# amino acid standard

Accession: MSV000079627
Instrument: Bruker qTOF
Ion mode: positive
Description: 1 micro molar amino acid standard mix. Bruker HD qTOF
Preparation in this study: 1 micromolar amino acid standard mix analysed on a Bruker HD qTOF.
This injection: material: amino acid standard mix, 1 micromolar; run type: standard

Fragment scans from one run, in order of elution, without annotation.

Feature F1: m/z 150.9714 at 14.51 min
m/z (Th) = 101.0104 107.0872 109.0671 119.0210 134.9613 135.1038 136.9556 137.0320 138.0331 150.9720
Height = 40 12 22 78 14 23 30 100 15 30

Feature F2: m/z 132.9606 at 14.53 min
m/z (Th) = 105.0716 107.0518 109.0130 114.0935 115.0781 116.0727 119.0208 121.9687 130.0678 130.1610
Height = 23 15 53 91 34 74 22 68 100 18

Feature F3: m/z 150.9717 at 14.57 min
m/z (Th) = 101.0101 109.0665 118.9443 119.0214 134.9616 135.1039 136.9554 137.0317 138.0339 150.9718
Height = 39 24 16 73 20 22 46 100 13 43

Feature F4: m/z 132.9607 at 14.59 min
m/z (Th) = 105.0721 107.0518 109.0127 114.0935 115.0775 116.0727 119.0214 121.9686 130.0676 130.1608
Height = 17 12 43 58 26 60 19 100 70 14

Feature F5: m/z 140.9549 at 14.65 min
m/z (Th) = 106.9453 108.9618 122.0440 122.9774 123.0575 123.1198 124.9566 125.0394 126.9704 136.9569
Height = 8 21 19 14 100 5 5 5 4 12

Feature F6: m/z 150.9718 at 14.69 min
m/z (Th) = 101.0105 107.0869 109.0664 119.0210 133.1037 134.9619 135.1041 136.9559 137.0320 150.9718
Height = 40 13 23 75 12 13 22 39 100 37

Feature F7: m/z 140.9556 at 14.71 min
m/z (Th) = 108.9618 122.0454 122.1082 122.9770 123.0576 123.1188 124.0611 124.0883 125.0385 136.9560
Height = 10 17 2 6 100 6 3 4 4 6

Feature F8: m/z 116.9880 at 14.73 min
m/z (Th) = 90.9760 99.0448 100.0784 100.1139 101.0650 104.9481 106.9672 110.0363 115.0561
Height = 2 5 25 100 3 4 5 2 13

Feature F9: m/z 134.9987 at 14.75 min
m/z (Th) = 103.9591 107.0505 107.0880 109.0130 116.0728 116.9879 117.0752 121.9684 133.0315 134.9986
Height = 6 18 5 23 7 14 6 100 5 17

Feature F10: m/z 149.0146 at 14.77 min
m/z (Th) = 103.0570 105.0355 116.0735 116.9870 121.1029 131.0518 132.1048 134.9631 134.9992 135.9706
Height = 22 37 37 41 24 100 62 23 47 18

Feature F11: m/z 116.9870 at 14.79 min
m/z (Th) = 98.0653 99.0464 100.0402 100.0778 100.1143 100.9949 101.0743 104.9484 106.9640 115.0571
Height = 2 4 2 22 100 4 3 3 4 12

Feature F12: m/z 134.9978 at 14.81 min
m/z (Th) = 103.9578 105.0717 107.0511 107.0871 109.0128 116.0720 116.9882 117.0747 121.9686 134.9979
Height = 6 5 20 9 35 7 12 10 100 14

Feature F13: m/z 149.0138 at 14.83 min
m/z (Th) = 103.0563 105.0358 116.0726 116.9859 131.0511 132.1040 134.9613 134.9989 135.9694 138.9916
Height = 24 39 50 20 100 56 22 25 15 17

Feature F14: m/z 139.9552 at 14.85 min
m/z (Th) = 105.0707 106.9646 108.9606 120.9813 121.0417 121.1034 122.0452 123.0572 134.9610 136.9555
Height = 3 5 4 5 100 12 15 30 4 3

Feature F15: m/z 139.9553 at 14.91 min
m/z (Th) = 105.0711 106.9649 108.9611 120.9816 121.0418 121.1031 122.0449 122.9771 123.0574 134.9612
Height = 4 7 5 6 100 17 16 3 41 5

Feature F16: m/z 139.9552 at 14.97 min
m/z (Th) = 105.0715 106.9654 108.9610 120.9819 121.0419 121.1033 122.0456 122.1059 123.0575 134.9601
Height = 3 7 4 6 100 15 17 3 49 5

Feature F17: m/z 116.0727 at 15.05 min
m/z (Th) = 97.0693 97.0842 99.0466 100.0785 100.9938 116.0726
Height = 1 1 1 1 1 100

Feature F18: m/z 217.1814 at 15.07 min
m/z (Th) = 111.1189 122.9804 138.9757 140.9688 140.9891 142.9702 156.9858 170.9820 184.9817 202.9915
Height = 52 21 28 29 37 20 17 37 90 100

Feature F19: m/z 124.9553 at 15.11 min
m/z (Th) = 104.9485 105.0707 106.0681 106.9661 107.0505 107.0879 110.0389 111.0234 120.9820 122.9760
Height = 23 25 18 62 26 100 16 43 23 16

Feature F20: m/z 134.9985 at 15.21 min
m/z (Th) = 105.0719 109.0127 114.0934 115.0780 116.0727 119.0213 121.0418 121.1023 121.9684 133.0674
Height = 7 16 19 9 17 6 100 7 10 8

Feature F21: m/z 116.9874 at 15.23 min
m/z (Th) = 97.0592 98.9877 99.0441 100.0773 100.1142 101.0621 101.1176 103.0017 114.0899 115.0546
Height = 2 2 5 35 100 3 2 2 2 16

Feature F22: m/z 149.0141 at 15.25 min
m/z (Th) = 103.0564 105.0352 115.0756 116.0726 116.9887 121.0320 131.0515 132.1038 134.9628 134.9995
Height = 22 42 14 28 23 16 100 47 17 24

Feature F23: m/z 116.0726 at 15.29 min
m/z (Th) = 97.0675 97.0953 98.0750 99.0445 100.0816 100.9934 116.0732
Height = 1 1 1 1 1 1 100

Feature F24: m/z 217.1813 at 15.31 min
m/z (Th) = 111.1189 122.9802 138.9759 140.9698 140.9893 152.9715 156.9850 170.9826 184.9816 202.9916
Height = 55 20 29 23 40 17 17 48 85 100

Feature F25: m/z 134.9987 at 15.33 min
m/z (Th) = 105.0720 109.0126 114.0934 115.0773 116.0728 119.0210 121.0418 121.1014 121.9681 133.0679
Height = 7 16 20 8 18 7 100 7 7 7

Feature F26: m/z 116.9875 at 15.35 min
m/z (Th) = 83.0589 99.0122 99.0468 100.0433 100.0777 100.1139 100.9966 101.0600 112.9067 115.0569
Height = 2 2 5 2 18 100 2 5 2 18

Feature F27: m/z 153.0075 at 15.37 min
m/z (Th) = 106.9659 116.9880 120.9822 121.0197 134.9611 134.9986 135.1041 138.9934 139.0281 153.0096
Height = 39 58 35 11 37 80 16 38 17 100

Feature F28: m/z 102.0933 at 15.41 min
m/z (Th) = 101.0593 101.0808 102.0617 102.0928 102.1295
Height = 1 13 1 100 47

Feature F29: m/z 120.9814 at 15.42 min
m/z (Th) = 100.0771 100.1140 103.0558 105.0716 106.0669 107.0754 118.0882 118.1246 119.0889 119.1283
Height = 3 16 3 6 4 13 15 100 3 8

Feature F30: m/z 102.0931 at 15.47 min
m/z (Th) = 101.0610 101.0810 102.0928 102.1298
Height = 1 18 100 43

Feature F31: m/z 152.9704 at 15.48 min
m/z (Th) = 106.9658 110.0734 116.9882 119.0210 120.9825 134.9608 134.9990 137.0319 138.9931 139.1140
Height = 37 89 76 65 46 38 100 79 51 36

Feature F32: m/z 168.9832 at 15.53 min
m/z (Th) = 107.0875 123.1191 126.9474 133.1036 136.9553 137.9714 150.9712 151.1134 158.9622 168.9819
Height = 26 18 100 16 9 10 17 13 14 10

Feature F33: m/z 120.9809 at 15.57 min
m/z (Th) = 100.0780 100.1142 105.0712 106.0673 107.0747 117.0718 118.0885 118.1247 119.0890 119.1281
Height = 3 15 6 5 11 3 16 100 4 8

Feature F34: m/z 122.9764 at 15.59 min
m/z (Th) = 105.0353 105.0716 105.9546 106.0395 106.0688 107.0748 108.0711 118.9667 121.0932 122.9738
Height = 27 29 7 9 37 100 39 13 9 13

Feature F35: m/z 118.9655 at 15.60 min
m/z (Th) = 100.0770 100.1140 101.0605 101.0804 101.1174 102.0927 103.0554 106.9680 117.0717
Height = 10 100 4 6 15 11 4 4 6

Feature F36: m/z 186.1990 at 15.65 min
m/z (Th) = 112.9663 122.9428 126.9478 126.9661 128.9459 140.9538 141.0165 154.9677 158.9640 172.9796
Height = 13 19 13 28 18 18 23 30 44 100

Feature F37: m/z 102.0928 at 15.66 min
m/z (Th) = 101.0593 101.0812 101.1104 102.0586 102.0933 102.1298
Height = 1 15 1 1 100 39

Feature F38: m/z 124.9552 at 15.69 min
m/z (Th) = 104.9501 105.0706 106.9653 107.0512 107.0880 110.0386 111.0226 118.9664 120.9801 122.9623
Height = 28 44 66 16 100 14 24 20 34 14

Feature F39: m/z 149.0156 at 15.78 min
m/z (Th) = 103.0565 105.0357 116.0733 116.9866 121.0303 131.0520 131.0839 132.1040 134.9617 134.9994
Height = 31 37 32 20 19 100 16 65 16 23

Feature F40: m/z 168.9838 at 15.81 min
m/z (Th) = 105.0724 107.0875 109.1031 123.1187 126.9473 133.1033 137.9718 150.9723 151.1132 158.9628
Height = 9 23 11 21 100 16 9 16 12 13

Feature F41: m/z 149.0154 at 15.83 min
m/z (Th) = 103.0574 105.0350 115.0414 116.0722 116.9881 130.0893 131.0510 132.1043 134.9615 134.9974
Height = 26 43 15 44 24 15 100 59 27 25

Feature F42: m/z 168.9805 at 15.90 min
m/z (Th) = 107.0876 109.1031 123.1190 126.9475 133.1033 137.9719 150.9713 151.1135 154.9669 158.9634
Height = 21 8 17 100 14 8 11 10 8 12

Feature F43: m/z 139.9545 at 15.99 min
m/z (Th) = 105.0725 106.9661 108.9623 120.9827 121.0416 121.1033 122.0447 122.1068 123.0573 134.9609
Height = 2 4 3 3 100 13 16 3 29 4

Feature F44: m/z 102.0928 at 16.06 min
m/z (Th) = 101.0811 102.0636 102.0926 102.1296
Height = 12 1 100 52

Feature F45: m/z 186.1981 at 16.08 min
m/z (Th) = 112.9667 122.9432 126.9478 126.9660 128.9455 140.9533 141.0162 154.9670 158.9638 172.9795
Height = 16 17 16 33 22 18 20 32 44 100

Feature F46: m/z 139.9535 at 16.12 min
m/z (Th) = 104.9491 106.9650 108.9603 111.0236 120.9817 121.0420 121.1031 122.0453 123.0576 134.9610
Height = 3 4 4 4 4 100 14 16 32 4

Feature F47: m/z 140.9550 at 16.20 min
m/z (Th) = 106.9457 108.9610 122.0453 122.9761 123.0575 123.1192 124.0616 124.0895 125.0387 136.9574
Height = 3 10 15 3 100 5 4 2 4 4

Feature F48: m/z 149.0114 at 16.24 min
m/z (Th) = 103.0570 105.0356 105.0712 116.0728 121.1005 131.0515 131.0860 132.1037 134.9614 134.9984
Height = 28 40 19 37 18 100 18 53 17 23

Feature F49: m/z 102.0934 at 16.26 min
m/z (Th) = 101.0616 101.0810 102.0931 102.1295
Height = 2 12 100 47

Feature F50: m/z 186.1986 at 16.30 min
m/z (Th) = 107.0877 122.9427 126.9658 128.9452 140.9529 141.0163 152.9521 154.9675 158.9637 172.9793
Height = 12 14 24 17 18 30 12 31 42 100

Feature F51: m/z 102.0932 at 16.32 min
m/z (Th) = 101.0805 102.0404 102.0610 102.0929 102.1293
Height = 15 1 1 100 55

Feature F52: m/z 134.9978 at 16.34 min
m/z (Th) = 105.0719 109.0126 114.0934 115.0777 116.0728 119.0209 121.0418 121.1019 121.9683 133.0670
Height = 8 15 20 8 19 6 100 8 6 8

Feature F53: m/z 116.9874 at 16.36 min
m/z (Th) = 98.0915 99.0465 100.0765 100.1141 101.0629 106.9640 115.0549
Height = 2 7 22 100 4 2 13

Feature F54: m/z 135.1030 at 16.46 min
m/z (Th) = 103.0410 103.9578 105.0707 107.0508 107.0876 109.0126 116.0721 116.9874 117.0761 121.9684
Height = 5 5 5 19 8 38 10 5 6 100

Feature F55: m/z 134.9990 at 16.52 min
m/z (Th) = 105.0722 109.0124 114.0933 115.0778 116.0725 121.0419 121.1025 121.9683 123.9668 133.0675
Height = 7 19 20 8 15 100 8 19 7 9

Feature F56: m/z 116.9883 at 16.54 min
m/z (Th) = 98.0717 98.9607 99.0445 100.0476 100.0768 100.1137 100.9934 101.0603 115.0549 115.0962
Height = 1 2 9 2 29 100 3 5 12 2

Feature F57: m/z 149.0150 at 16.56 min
m/z (Th) = 109.0670 114.0932 116.9879 119.0211 121.9689 134.9985 135.1037 137.0318 138.9928 147.0470
Height = 39 66 83 66 45 100 42 93 44 39

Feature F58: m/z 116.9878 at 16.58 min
m/z (Th) = 99.0451 99.0875 100.0766 100.1137 100.9950 101.0608 101.0817 104.9627 115.0560 115.0682
Height = 15 2 24 100 5 3 3 2 4 3

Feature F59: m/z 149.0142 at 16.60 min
m/z (Th) = 103.0553 105.0353 105.0723 113.0618 116.0734 116.9872 121.1034 131.0512 132.1055 134.9977
Height = 19 40 15 21 29 18 18 100 71 28

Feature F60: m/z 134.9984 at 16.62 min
m/z (Th) = 103.0418 107.0504 107.0874 109.0123 116.0723 116.9868 117.0741 121.9685 133.0316 134.9985
Height = 8 32 16 50 19 9 14 100 9 14
